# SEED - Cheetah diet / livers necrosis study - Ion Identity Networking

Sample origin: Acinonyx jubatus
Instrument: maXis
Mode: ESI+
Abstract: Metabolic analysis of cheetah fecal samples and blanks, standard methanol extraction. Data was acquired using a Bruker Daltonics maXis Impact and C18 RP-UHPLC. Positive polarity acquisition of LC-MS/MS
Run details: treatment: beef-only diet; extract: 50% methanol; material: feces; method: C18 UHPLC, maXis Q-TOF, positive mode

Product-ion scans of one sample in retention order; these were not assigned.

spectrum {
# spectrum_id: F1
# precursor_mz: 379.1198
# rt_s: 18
mass/charge Intensity
379.1210 999
217.0677 162
138.0535 21
134.9974 24
}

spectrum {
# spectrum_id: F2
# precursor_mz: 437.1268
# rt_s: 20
mass/charge Intensity
437.1255 999
305.0791 130
287.0742 124
262.1219 94
219.0237 81
216.1286 74
196.0988 53
191.0448 57
181.0941 57
167.9978 64
131.0829 74
130.0842 76
84.0810 77
}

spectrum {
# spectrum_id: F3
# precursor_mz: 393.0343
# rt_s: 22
mass/charge Intensity
293.0176 103
276.0122 25
275.0071 278
256.9973 57
211.0123 63
194.0061 21
193.0021 525
175.9956 31
174.9914 888
157.9848 46
156.9810 999
138.9707 95
128.9859 22
110.9755 47
}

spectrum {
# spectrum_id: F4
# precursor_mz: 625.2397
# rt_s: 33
mass/charge Intensity
623.0325 294
622.0292 999
558.0176 36
541.0096 31
540.0068 129
477.9912 52
475.9952 31
463.1856 27
455.9864 29
393.9698 35
376.1558 39
263.1067 35
201.0868 25
173.0936 30
}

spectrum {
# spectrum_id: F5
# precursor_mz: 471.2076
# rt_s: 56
mass/charge Intensity
322.1431 155
294.1440 99
276.1379 24
232.1448 41
224.0737 99
223.0709 999
213.0883 39
196.0788 54
195.0768 562
166.0502 45
161.0717 43
133.0768 47
132.0654 141
120.0422 26
}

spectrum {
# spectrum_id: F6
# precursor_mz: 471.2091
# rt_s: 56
mass/charge Intensity
322.1428 66
295.1521 27
294.1455 111
232.1467 61
231.1377 25
224.0738 114
223.0721 999
213.0889 44
196.0792 49
195.0764 615
195.0495 23
133.0755 33
132.0657 204
122.0603 43
}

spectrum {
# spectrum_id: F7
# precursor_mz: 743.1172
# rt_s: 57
mass/charge Intensity
644.0109 38
624.0386 36
623.0297 158
622.0288 999
123.0986 21
122.0961 138
105.0690 168
}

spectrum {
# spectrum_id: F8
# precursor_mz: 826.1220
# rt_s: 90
mass/charge Intensity
624.0286 47
623.0330 187
622.0306 999
249.0605 40
227.0808 21
206.0999 45
205.0968 127
189.0750 38
188.0706 352
146.0623 36
}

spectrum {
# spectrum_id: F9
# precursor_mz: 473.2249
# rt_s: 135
mass/charge Intensity
323.1498 36
322.1414 75
294.1432 138
224.0737 112
223.0707 999
216.1014 42
215.1431 35
196.0791 85
195.0766 726
179.0824 31
149.0722 37
122.0604 47
116.0720 155
84.0435 33
}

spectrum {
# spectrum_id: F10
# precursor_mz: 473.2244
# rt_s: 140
mass/charge Intensity
323.1416 24
322.1383 142
294.1434 110
232.1453 58
224.0744 155
223.0712 999
213.0860 53
196.0795 101
195.0770 657
167.0817 24
166.0496 23
133.0783 29
116.0709 124
72.0815 35
}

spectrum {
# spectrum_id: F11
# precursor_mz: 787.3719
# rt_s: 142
mass/charge Intensity
787.3718 999
690.3249 190
656.3333 68
655.3262 199
558.2729 167
464.2218 58
445.2383 49
425.2016 80
363.1767 112
328.1519 98
265.0962 60
231.1360 147
211.1065 96
142.0502 86
}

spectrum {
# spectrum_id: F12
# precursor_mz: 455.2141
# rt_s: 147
mass/charge Intensity
358.1906 32
322.1399 97
295.1464 31
294.1471 109
224.0745 146
223.0714 999
213.0856 22
196.0782 107
195.0765 698
177.0651 29
166.0526 31
161.0715 23
120.0437 27
116.0702 108
}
